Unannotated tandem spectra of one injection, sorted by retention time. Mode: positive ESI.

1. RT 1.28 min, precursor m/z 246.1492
96.081[8%] 133.065[22%] 136.073[100%] 142.070[29%] 151.075[81%] 152.038[27%] 160.080[40%] 170.049[43%] 188.059[24%] 206.071[9%]

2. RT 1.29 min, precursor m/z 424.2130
170.049[9%] 198.044[100%] 199.047[11%] 216.054[98%] 217.057[9%] 234.064[29%] 265.123[11%] 283.133[9%] 311.128[35%] 329.138[14%]

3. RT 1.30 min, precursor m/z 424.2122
198.043[90%] 199.047[10%] 216.054[100%] 217.058[9%] 234.065[37%] 265.124[14%] 283.134[15%] 301.142[12%] 311.127[52%] 329.140[18%]

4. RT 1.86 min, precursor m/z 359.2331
209.163[9%] 228.138[7%] 237.143[23%] 246.147[100%] 249.158[88%] 265.123[33%] 266.123[9%] 283.132[27%] 301.142[24%] 311.127[12%]

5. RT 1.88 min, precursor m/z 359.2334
209.163[8%] 237.145[22%] 246.149[100%] 247.151[10%] 249.157[51%] 265.121[20%] 283.133[24%] 284.131[6%] 301.145[22%] 311.129[13%]

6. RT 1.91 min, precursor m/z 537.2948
249.163[7%] 265.122[13%] 283.134[21%] 301.143[12%] 302.144[4%] 311.128[100%] 312.132[16%] 329.141[45%] 330.140[8%] 491.293[17%]

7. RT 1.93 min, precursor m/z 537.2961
249.158[7%] 265.124[15%] 283.131[17%] 284.138[4%] 301.141[21%] 311.129[100%] 312.131[21%] 329.139[72%] 330.142[8%] 491.286[20%]

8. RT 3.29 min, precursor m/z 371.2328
84.960[3%] 100.114[3%] 111.042[7%] 114.091[15%] 144.080[25%] 182.154[14%] 183.158[4%] 210.151[5%] 228.155[5%] 371.232[100%]

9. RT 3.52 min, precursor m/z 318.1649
163.109[67%] 233.074[74%] 237.143[68%] 271.634[100%]

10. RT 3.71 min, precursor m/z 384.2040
89.059[8%] 133.085[5%] 177.111[5%] 381.193[5%] 381.697[15%] 382.198[5%] 384.205[100%]

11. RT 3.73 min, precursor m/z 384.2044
188.917[12%] 381.692[15%] 384.204[100%]

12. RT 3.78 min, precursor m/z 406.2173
89.057[8%] 233.065[6%] 403.711[12%] 406.217[100%]

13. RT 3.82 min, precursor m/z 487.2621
261.135[3%] 265.085[6%] 361.182[7%] 393.213[4%] 405.206[3%] 437.230[3%] 484.253[17%] 484.754[8%] 485.253[8%] 487.262[100%]

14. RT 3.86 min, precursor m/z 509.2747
133.086[5%] 300.054[4%] 393.206[3%] 437.238[3%] 482.265[3%] 484.264[5%] 506.269[12%] 506.767[7%] 509.276[100%]

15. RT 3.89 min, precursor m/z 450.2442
89.061[5%] 177.114[6%] 189.040[6%] 447.734[7%] 450.244[100%]

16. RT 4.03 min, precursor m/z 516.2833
513.278[3%] 516.282[100%]

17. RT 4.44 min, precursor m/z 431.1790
124.937[14%] 185.115[4%] 287.063[12%] 288.067[1%] 425.162[1%] 431.178[100%]

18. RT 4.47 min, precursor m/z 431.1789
124.937[17%] 142.949[1%] 185.115[5%] 186.117[1%] 287.064[12%] 288.067[1%] 431.179[100%]

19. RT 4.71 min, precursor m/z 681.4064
681.404[100%]

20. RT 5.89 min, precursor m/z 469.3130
171.062[9%] 173.079[3%] 259.115[67%] 260.119[9%] 261.127[8%] 321.241[2%] 467.303[2%] 469.313[100%]

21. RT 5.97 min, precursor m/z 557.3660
215.088[11%] 259.116[17%] 261.128[5%] 303.142[14%] 305.157[4%] 347.168[12%] 409.300[3%] 453.327[4%] 555.350[9%] 557.365[100%]

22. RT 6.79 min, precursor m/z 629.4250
128.952[4%] 516.319[3%] 626.392[4%] 629.424[100%]

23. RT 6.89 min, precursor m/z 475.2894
227.200[13%] 228.207[3%] 473.353[7%] 475.287[100%]

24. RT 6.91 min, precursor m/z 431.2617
85.101[9%] 90.977[10%] 158.964[10%] 174.071[18%] 227.202[49%] 429.322[12%] 431.261[100%]

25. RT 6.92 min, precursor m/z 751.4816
751.481[100%]

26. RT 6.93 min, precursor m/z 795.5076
264.929[1%] 663.431[4%] 664.432[1%] 795.507[100%]

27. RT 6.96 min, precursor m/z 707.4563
226.946[1%] 707.457[100%]

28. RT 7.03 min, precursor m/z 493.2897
120.965[15%] 160.998[6%] 171.099[31%] 172.104[7%] 251.065[100%] 252.068[7%] 363.189[40%] 364.193[7%] 381.167[11%] 493.293[50%]

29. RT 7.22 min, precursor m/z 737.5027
165.164[2%] 200.951[3%] 206.895[2%] 216.923[2%] 226.952[2%] 737.501[100%]

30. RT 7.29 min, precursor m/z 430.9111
311.295[13%] 312.298[3%] 429.319[100%]

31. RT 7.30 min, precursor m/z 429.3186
90.976[2%] 158.974[1%] 226.954[1%] 311.295[10%] 312.299[2%] 429.319[100%]

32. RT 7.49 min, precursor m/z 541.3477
200.952[10%] 483.263[4%] 541.344[100%]

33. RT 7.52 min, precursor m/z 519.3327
90.977[4%] 128.956[5%] 519.333[100%]

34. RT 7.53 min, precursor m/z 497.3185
90.978[4%] 151.088[2%] 497.319[100%]

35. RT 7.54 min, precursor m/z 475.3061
103.077[3%] 200.955[4%] 475.305[100%]

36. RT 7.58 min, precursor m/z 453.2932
453.292[100%]

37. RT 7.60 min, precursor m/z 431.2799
90.976[13%] 158.966[4%] 226.950[7%] 311.293[5%] 431.280[100%]

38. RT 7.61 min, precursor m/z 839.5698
90.977[1%] 140.071[1%] 158.962[1%] 200.954[1%] 216.921[1%] 226.951[2%] 839.571[100%]

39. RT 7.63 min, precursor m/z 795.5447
795.544[100%]

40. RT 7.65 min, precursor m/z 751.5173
226.951[1%] 751.518[100%]

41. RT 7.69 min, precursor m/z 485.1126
485.112[100%] 485.243[6%]

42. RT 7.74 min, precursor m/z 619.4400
331.955[1%] 393.971[2%] 413.978[2%] 415.974[1%] 455.988[2%] 475.995[2%] 477.989[4%] 540.006[10%] 558.016[3%] 619.439[100%]

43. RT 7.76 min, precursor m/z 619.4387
331.953[4%] 393.973[7%] 413.977[5%] 415.974[5%] 455.989[8%] 475.995[6%] 477.989[15%] 540.005[33%] 558.016[11%] 619.439[100%]

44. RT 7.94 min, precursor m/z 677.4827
128.955[5%] 200.951[42%] 216.925[9%] 307.263[5%] 336.924[13%] 677.482[100%]

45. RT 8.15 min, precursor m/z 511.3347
256.260[7%] 283.268[5%] 511.336[100%]

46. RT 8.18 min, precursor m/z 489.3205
90.977[7%] 151.000[5%] 158.964[11%] 216.921[9%] 226.954[9%] 265.080[6%] 487.363[7%] 489.319[100%]

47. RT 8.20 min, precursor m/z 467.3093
128.954[4%] 465.234[4%] 467.308[100%]

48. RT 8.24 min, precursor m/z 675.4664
200.952[16%] 216.924[3%] 226.951[4%] 336.926[5%] 675.466[100%]

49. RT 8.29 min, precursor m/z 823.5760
216.922[10%] 226.947[7%] 352.896[6%] 821.580[5%] 823.573[100%]

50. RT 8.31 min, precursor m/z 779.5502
158.964[1%] 200.955[1%] 226.951[2%] 309.281[1%] 401.303[1%] 436.878[1%] 779.550[100%]

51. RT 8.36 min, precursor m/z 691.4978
216.924[1%] 226.953[1%] 691.497[100%]

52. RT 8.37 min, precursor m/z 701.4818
90.976[4%] 158.962[7%] 200.953[3%] 226.953[26%] 362.923[3%] 701.480[100%]

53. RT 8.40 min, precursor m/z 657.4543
200.952[17%] 657.455[100%]

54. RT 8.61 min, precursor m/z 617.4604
331.954[2%] 393.974[4%] 413.975[3%] 415.976[2%] 455.988[4%] 475.995[6%] 477.986[7%] 540.003[14%] 558.020[4%] 617.460[100%]

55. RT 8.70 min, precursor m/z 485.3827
90.972[5%] 158.963[5%] 228.235[13%] 283.260[5%] 485.381[100%]

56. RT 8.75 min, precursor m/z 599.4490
158.960[3%] 190.921[3%] 200.951[30%] 216.921[3%] 226.952[6%] 312.328[5%] 336.924[3%] 597.394[3%] 597.426[4%] 599.450[100%]

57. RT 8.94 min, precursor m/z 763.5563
90.975[1%] 158.964[2%] 216.922[4%] 218.919[1%] 226.951[10%] 352.903[2%] 362.923[1%] 763.554[100%]

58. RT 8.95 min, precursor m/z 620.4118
331.952[11%] 393.972[22%] 413.975[12%] 415.969[13%] 455.985[21%] 475.993[25%] 477.989[35%] 540.005[100%] 558.014[30%] 620.411[19%]

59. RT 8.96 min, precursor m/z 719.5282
90.977[1%] 174.952[2%] 200.951[1%] 216.920[1%] 226.951[1%] 242.849[1%] 310.930[1%] 320.863[1%] 378.910[2%] 719.527[100%]

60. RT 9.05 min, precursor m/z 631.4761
90.977[1%] 226.952[5%] 252.874[1%] 393.294[1%] 561.118[1%] 631.476[100%]

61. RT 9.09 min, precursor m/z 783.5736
174.953[5%] 200.951[5%] 226.954[8%] 301.139[6%] 310.928[9%] 393.297[100%] 394.299[17%] 413.266[61%] 414.270[14%] 514.887[5%]

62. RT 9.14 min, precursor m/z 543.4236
158.965[5%] 184.889[2%] 200.952[34%] 216.921[2%] 252.876[4%] 256.265[2%] 311.293[3%] 320.862[3%] 540.539[4%] 543.422[100%]

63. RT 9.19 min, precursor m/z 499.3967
90.977[16%] 158.964[31%] 159.965[3%] 184.889[9%] 185.888[3%] 226.953[16%] 252.881[4%] 499.396[100%]

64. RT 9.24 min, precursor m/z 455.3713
184.890[17%] 455.370[100%]

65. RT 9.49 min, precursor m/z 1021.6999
158.964[10%] 200.951[9%] 216.922[6%] 226.952[21%] 336.925[3%] 362.922[5%] 378.920[4%] 420.878[3%] 514.892[3%] 1021.700[100%]

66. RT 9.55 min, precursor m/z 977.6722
158.964[19%] 200.954[14%] 226.951[46%] 336.927[10%] 362.929[13%] 378.914[7%] 430.912[8%] 498.897[8%] 504.861[6%] 977.677[100%]

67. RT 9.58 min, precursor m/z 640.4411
90.977[6%] 158.963[13%] 184.889[6%] 200.951[18%] 226.951[14%] 283.267[13%] 311.294[13%] 638.153[6%] 638.611[10%] 640.444[100%]

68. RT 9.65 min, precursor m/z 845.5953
158.964[1%] 200.953[1%] 226.951[2%] 310.926[1%] 336.927[1%] 845.596[100%]

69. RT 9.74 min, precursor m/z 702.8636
90.975[10%] 158.964[34%] 200.952[9%] 226.951[100%] 228.953[4%] 362.850[3%] 362.926[13%] 430.906[6%] 669.471[5%] 669.969[3%]

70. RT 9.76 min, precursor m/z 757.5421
90.976[8%] 158.962[13%] 200.952[10%] 216.924[32%] 218.920[8%] 226.952[58%] 352.899[13%] 362.925[7%] 420.885[8%] 757.544[100%]

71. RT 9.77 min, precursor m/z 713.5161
226.949[1%] 713.517[100%]

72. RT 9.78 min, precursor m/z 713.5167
200.954[1%] 216.922[1%] 226.952[1%] 713.517[100%]

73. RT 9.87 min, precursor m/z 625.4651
158.964[5%] 216.922[3%] 226.953[6%] 455.986[3%] 477.987[4%] 540.005[10%] 558.018[3%] 622.028[80%] 623.032[20%] 625.466[100%]

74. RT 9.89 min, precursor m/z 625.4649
158.963[5%] 216.924[4%] 226.951[7%] 393.967[2%] 455.989[3%] 477.986[4%] 540.005[12%] 622.029[73%] 623.030[18%] 625.465[100%]

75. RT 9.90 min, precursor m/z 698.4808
90.977[13%] 158.964[35%] 200.950[21%] 216.924[9%] 218.920[10%] 226.951[100%] 294.942[6%] 362.925[11%] 378.912[6%] 698.486[66%]

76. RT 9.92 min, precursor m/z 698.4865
90.977[17%] 158.964[37%] 200.952[40%] 216.924[11%] 218.920[21%] 226.951[100%] 227.951[8%] 294.865[9%] 362.926[13%] 698.488[98%]

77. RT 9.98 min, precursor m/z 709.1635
90.977[16%] 158.963[16%] 200.952[100%] 216.924[15%] 226.952[22%] 232.913[11%] 242.942[10%] 336.927[32%] 707.167[12%] 709.161[75%]

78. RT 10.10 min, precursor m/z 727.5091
90.978[13%] 158.964[23%] 200.951[20%] 216.924[34%] 218.923[14%] 226.951[56%] 252.880[17%] 320.863[15%] 685.435[30%] 727.505[100%]

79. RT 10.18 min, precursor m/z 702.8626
90.976[11%] 158.964[26%] 200.952[11%] 216.921[3%] 226.951[100%] 227.955[3%] 294.937[5%] 362.854[3%] 362.925[16%] 430.912[6%]

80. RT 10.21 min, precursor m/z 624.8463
90.977[3%] 158.964[6%] 216.921[8%] 226.951[11%] 455.988[3%] 477.992[5%] 540.006[12%] 558.019[4%] 622.029[100%] 623.031[14%]

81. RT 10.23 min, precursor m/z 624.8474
90.976[3%] 158.964[7%] 216.922[11%] 226.951[17%] 393.971[3%] 477.988[4%] 540.008[12%] 558.018[5%] 622.027[100%] 623.030[15%]

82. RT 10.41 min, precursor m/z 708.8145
90.977[22%] 158.964[31%] 174.955[11%] 200.952[100%] 216.924[14%] 226.952[39%] 336.928[19%] 368.889[10%] 378.915[8%] 707.160[18%]

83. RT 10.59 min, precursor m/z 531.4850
64.978[4%] 90.976[34%] 158.963[52%] 190.924[10%] 200.952[41%] 216.922[6%] 226.951[27%] 328.894[4%] 531.485[100%]

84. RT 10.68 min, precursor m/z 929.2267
90.976[12%] 158.964[21%] 200.953[12%] 216.922[21%] 218.920[9%] 226.952[80%] 352.897[18%] 354.892[8%] 420.885[18%] 929.225[100%]

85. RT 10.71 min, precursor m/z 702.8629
90.976[10%] 158.964[27%] 200.952[7%] 216.922[3%] 226.952[100%] 227.957[5%] 294.941[8%] 362.926[16%] 430.909[3%]

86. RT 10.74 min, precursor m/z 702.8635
90.977[6%] 158.964[24%] 200.951[7%] 216.923[4%] 226.951[100%] 227.955[3%] 294.936[7%] 336.927[2%] 362.926[15%] 430.914[6%]

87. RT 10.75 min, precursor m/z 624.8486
90.977[7%] 158.964[18%] 216.922[16%] 218.920[4%] 226.952[25%] 477.992[3%] 540.009[13%] 558.019[4%] 622.029[100%] 623.031[15%]

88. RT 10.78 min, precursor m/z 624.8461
90.977[7%] 158.964[15%] 216.922[22%] 218.920[6%] 226.951[24%] 352.898[5%] 477.989[5%] 540.007[10%] 622.029[100%] 623.032[16%]

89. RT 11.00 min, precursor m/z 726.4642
216.922[2%] 226.951[3%] 685.435[100%] 686.439[48%] 687.441[11%]

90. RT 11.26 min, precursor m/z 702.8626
90.978[5%] 158.964[25%] 200.953[2%] 216.924[4%] 226.951[100%] 227.955[4%] 228.954[2%] 294.941[3%] 362.925[13%] 430.914[4%]

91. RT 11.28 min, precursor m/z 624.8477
90.977[8%] 158.964[21%] 216.923[33%] 218.919[7%] 226.951[46%] 352.898[7%] 540.006[9%] 621.412[3%] 622.028[100%] 623.034[12%]

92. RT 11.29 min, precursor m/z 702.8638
90.977[6%] 158.964[25%] 216.923[3%] 226.952[100%] 227.955[4%] 294.939[6%] 362.926[15%] 430.915[5%]

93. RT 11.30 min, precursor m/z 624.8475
90.977[7%] 158.964[24%] 216.923[35%] 218.920[7%] 226.952[45%] 352.895[6%] 477.987[6%] 540.009[11%] 622.029[100%] 623.032[15%]

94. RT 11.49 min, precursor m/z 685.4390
80.947[4%] 90.977[4%] 158.964[21%] 200.952[8%] 216.922[33%] 218.918[8%] 226.952[27%] 342.867[4%] 683.439[4%] 685.438[100%]

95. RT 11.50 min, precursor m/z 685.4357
158.964[19%] 200.950[6%] 216.923[31%] 218.921[10%] 226.952[36%] 294.937[4%] 336.929[8%] 344.866[4%] 352.899[6%] 685.434[100%]

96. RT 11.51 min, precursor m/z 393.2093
90.975[13%] 120.987[5%] 158.965[6%] 391.195[5%] 393.210[100%]

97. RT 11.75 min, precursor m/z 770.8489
90.977[6%] 158.965[17%] 216.924[2%] 226.952[100%] 227.955[5%] 294.939[7%] 362.926[24%] 430.913[12%] 498.897[2%]

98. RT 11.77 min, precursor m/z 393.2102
90.976[11%] 158.962[4%] 226.952[7%] 391.194[6%] 393.210[100%]

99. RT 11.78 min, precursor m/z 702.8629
90.976[7%] 158.964[24%] 226.951[100%] 227.953[4%] 294.938[6%] 362.927[11%] 430.914[6%]

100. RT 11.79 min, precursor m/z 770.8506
90.976[5%] 158.964[17%] 200.953[3%] 226.952[100%] 227.954[7%] 294.938[9%] 362.927[21%] 430.914[12%]

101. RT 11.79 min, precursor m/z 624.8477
90.976[7%] 158.964[15%] 216.922[18%] 218.920[8%] 226.951[36%] 477.991[5%] 540.006[11%] 558.010[5%] 622.029[100%] 623.036[17%]

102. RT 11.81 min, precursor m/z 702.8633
90.977[9%] 158.964[26%] 226.951[100%] 227.957[4%] 294.938[6%] 362.926[16%] 430.913[5%]

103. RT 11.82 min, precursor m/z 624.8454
90.977[8%] 158.964[19%] 200.952[5%] 216.922[26%] 218.920[8%] 226.951[40%] 352.895[3%] 540.003[8%] 622.029[100%] 623.033[12%]

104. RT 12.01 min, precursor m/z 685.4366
90.977[6%] 158.965[43%] 200.953[16%] 216.923[52%] 218.919[26%] 226.951[74%] 344.864[5%] 410.851[5%] 683.425[8%] 685.437[100%]

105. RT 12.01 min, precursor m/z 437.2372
90.978[4%] 107.966[4%] 158.966[7%] 162.995[3%] 299.123[5%] 435.220[4%] 437.236[100%]

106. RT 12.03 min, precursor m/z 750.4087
90.976[3%] 200.951[3%] 216.922[9%] 218.919[3%] 226.952[15%] 709.381[100%] 710.385[57%] 711.380[59%] 712.383[19%] 713.385[3%]

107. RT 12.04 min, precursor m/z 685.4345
90.978[8%] 158.962[18%] 200.953[20%] 206.896[8%] 216.922[59%] 218.918[17%] 226.951[66%] 682.431[9%] 683.428[9%] 685.440[100%]

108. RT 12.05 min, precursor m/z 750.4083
216.923[5%] 226.951[5%] 693.354[3%] 709.381[100%] 710.385[51%] 711.382[56%] 712.384[18%] 713.388[3%]

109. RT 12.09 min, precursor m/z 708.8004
90.977[8%] 158.964[23%] 200.952[100%] 216.923[11%] 218.922[8%] 226.953[38%] 232.913[9%] 336.927[30%] 368.889[10%] 707.171[7%]

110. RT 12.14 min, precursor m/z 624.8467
158.964[4%] 216.925[8%] 218.919[4%] 226.952[8%] 393.972[3%] 477.989[4%] 540.004[11%] 558.014[4%] 622.029[100%] 623.032[17%]

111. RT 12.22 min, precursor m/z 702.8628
90.977[5%] 158.964[27%] 226.951[100%] 227.955[4%] 278.895[2%] 294.939[7%] 362.926[15%] 430.912[4%]

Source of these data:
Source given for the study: Marine Sediment
Mass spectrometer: impact
Study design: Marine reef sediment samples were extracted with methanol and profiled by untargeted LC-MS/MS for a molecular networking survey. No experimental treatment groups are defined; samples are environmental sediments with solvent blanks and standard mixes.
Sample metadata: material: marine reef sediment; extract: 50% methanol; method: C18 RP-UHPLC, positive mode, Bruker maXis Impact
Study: SEED Sediment Samples Dec 2018
